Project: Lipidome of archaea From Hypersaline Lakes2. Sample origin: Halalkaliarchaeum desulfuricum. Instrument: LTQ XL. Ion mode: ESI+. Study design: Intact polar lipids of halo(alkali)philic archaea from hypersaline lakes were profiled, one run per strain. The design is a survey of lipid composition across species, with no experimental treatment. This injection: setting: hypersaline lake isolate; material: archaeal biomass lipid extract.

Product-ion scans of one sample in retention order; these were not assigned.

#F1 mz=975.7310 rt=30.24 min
219.1463 180
221.2139 177
265.2233 300
309.3401 452
341.4072 732
353.2401 311
385.3987 865
386.1316 144
397.3610 723
429.2199 174
441.3970 480
442.4111 126
485.3790 603
529.2885 307
573.4348 280
605.2745 130
617.4022 203
623.6241 355
693.3991 129
711.6104 184
723.5715 788
755.4875 140
843.4875 144
844.9125 213
869.6155 192
887.8088 999
931.7134 741
932.8080 181

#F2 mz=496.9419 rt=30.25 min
133.0841 129
177.1321 116
199.2468 180
229.7841 224
243.1430 124
251.7270 154
265.2635 206
273.7179 102
309.2354 103
333.9611 120
341.2979 122
353.1039 69
355.7478 211
356.4151 63
363.3734 86
370.9353 999
371.9511 46
377.9178 116
385.2632 145
386.3929 45
399.9008 55
403.3951 46
452.8914 50
459.3870 91
475.1746 128
476.2969 95
488.3272 244
488.9991 51

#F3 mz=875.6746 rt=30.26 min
221.2113 414
265.2495 606
285.2734 692
309.3565 561
329.2958 584
353.2253 616
355.4190 136
397.3127 506
441.4468 398
485.4616 263
523.4615 137
529.4503 240
549.3511 147
573.4125 157
611.4557 160
617.3899 157
679.4549 999
680.5147 256
681.3472 226
699.5259 159
743.7051 215
769.3188 220
787.5602 634
788.7390 204
831.5466 574
832.6629 346
856.7310 150
857.6826 166

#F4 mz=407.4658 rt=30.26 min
360.4123 999
361.4239 253
362.4327 31

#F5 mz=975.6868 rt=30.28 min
221.0979 265
265.2228 548
309.3402 588
353.3930 722
385.3159 999
397.3631 400
441.1746 300
485.2428 236
529.3504 453
561.8365 176
573.4048 305
579.6492 199
605.6138 150
617.5371 213
635.5520 196
661.3420 177
667.4227 182
705.2408 172
711.5427 131
723.5832 892
724.5192 132
799.5662 160
825.4131 147
843.7524 280
887.6257 544
888.8164 258
931.6899 346
957.5945 130

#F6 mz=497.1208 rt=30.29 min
177.1968 90
199.1414 69
199.9446 23
221.2266 200
243.2491 99
251.7383 63
265.2339 110
287.3040 29
309.2320 44
333.8821 58
340.1145 21
341.3182 95
353.2505 50
356.1097 167
362.4122 999
370.7747 476
371.4408 154
378.0794 33
385.3006 75
399.9447 43
453.0771 46
459.3942 36
475.0851 72
476.3300 69
488.3909 140
489.0434 61

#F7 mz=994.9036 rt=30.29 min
221.1655 24
265.2425 39
309.1875 50
341.3533 48
353.2792 36
385.3455 77
397.3176 34
441.2714 31
485.3030 30
529.2856 28
723.5151 52
931.6935 25
975.1263 107
975.7410 999
976.6640 581
977.6754 169
978.7665 30

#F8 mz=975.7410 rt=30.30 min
221.2412 354
265.2300 439
309.2764 727
341.3920 771
353.3523 366
355.3492 159
385.3009 999
397.3408 447
441.3062 466
485.3913 460
529.3235 371
573.5051 267
605.3292 142
617.4557 143
667.5191 261
693.3668 215
705.3216 192
711.6653 237
723.5947 836
724.5715 195
755.6577 240
781.3423 164
843.7305 249
887.7213 449
888.7412 308
931.6818 586
932.8496 288
957.4338 160

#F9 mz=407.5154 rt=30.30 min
360.4190 999
362.4414 29

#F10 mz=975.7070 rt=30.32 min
221.1359 286
265.2050 318
266.9422 214
309.2733 598
341.3713 782
353.4063 620
354.4163 156
385.3533 999
397.3348 452
441.2235 402
485.2997 514
529.3337 288
573.2759 175
605.4952 124
617.5246 182
635.3806 162
649.3157 203
661.4736 154
667.4175 215
705.5392 128
723.4823 950
724.4143 132
843.7170 224
869.6290 132
887.6489 619
888.8374 203
931.6199 501
932.7673 295

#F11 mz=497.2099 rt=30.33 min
133.1637 146
177.1893 126
199.2521 131
229.8108 250
243.1378 165
251.7826 135
265.3248 155
273.8159 113
309.1905 65
318.2692 56
333.9561 125
341.2993 158
353.3131 67
355.8255 201
363.3760 98
370.9684 999
372.0601 40
378.0062 91
385.3327 119
386.3293 49
400.0265 47
415.4396 41
452.9342 52
459.2911 61
475.1224 95
476.2722 116
488.3395 356
489.0728 91

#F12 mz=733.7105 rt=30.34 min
155.1194 34
197.1032 39
339.2852 354
340.3633 76
357.3073 999
358.4026 159
435.3611 105
453.2816 930
454.3434 153
635.6785 47
636.6782 31
